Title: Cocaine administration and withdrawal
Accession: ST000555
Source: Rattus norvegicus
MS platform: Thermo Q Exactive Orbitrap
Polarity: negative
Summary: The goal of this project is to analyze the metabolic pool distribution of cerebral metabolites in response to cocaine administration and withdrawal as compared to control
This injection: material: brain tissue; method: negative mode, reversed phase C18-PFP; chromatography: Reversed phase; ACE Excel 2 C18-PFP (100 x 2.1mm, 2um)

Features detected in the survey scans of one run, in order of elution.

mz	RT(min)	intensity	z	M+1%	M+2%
781.8	3.94	1.3e4	-	-	-
648.5	3.94	1.0e4	1	35	-
413.4	3.94	9.9e3	-	-	-
692.5	3.94	8.9e3	1	45	-
931.6	3.94	8.6e3	1	76	-
483.3	3.94	7.5e3	-	-	-
852.2	3.94	6.1e3	-	-	-
968.7	3.94	6.1e3	-	-	-
228.2	3.94	6.0e3	-	-	-
852.7	3.95	1.5e4	1	43	-
920.4	3.95	7.0e3	-	-	-
544.0	3.96	1.5e4	-	-	-
637.1	3.96	1.1e4	-	-	-
787.3	3.96	7.0e3	1	19	-
739.0	3.96	6.6e3	-	-	-
974.9	3.96	1.6e4	1	33	-
265.1	3.96	1.6e4	1	17	-
849.7	3.96	1.0e4	-	-	-
906.7	3.96	7.3e3	-	-	-
731.0	3.97	2.2e4	1	44	-
991.8	3.97	2.0e4	1	55	-
584.6	3.97	1.4e4	1	28	-
469.3	3.98	7.4e3	1	35	-
274.2	3.99	1.7e4	1	19	-
242.2	3.99	1.6e4	1	24	-
444.3	4.01	1.6e4	-	-	-
403.4	4.01	8.8e3	-	-	-
896.7	4.01	8.7e3	-	-	-
298.2	4.01	7.3e3	1	33	-
557.3	4.01	1.4e4	1	34	-
862.9	4.01	8.1e3	-	-	-
959.7	4.01	5.9e3	-	-	-
766.4	4.03	3.5e4	1	32	-
392.3	4.03	2.1e4	1	34	-
574.5	4.03	1.8e4	-	-	-
883.5	4.04	3.1e4	1	45	15
680.5	4.04	1.1e4	1	40	14
791.5	4.04	6.8e3	1	69	-
228.3	4.04	6.0e3	-	-	-
568.2	4.05	1.0e4	1	59	16
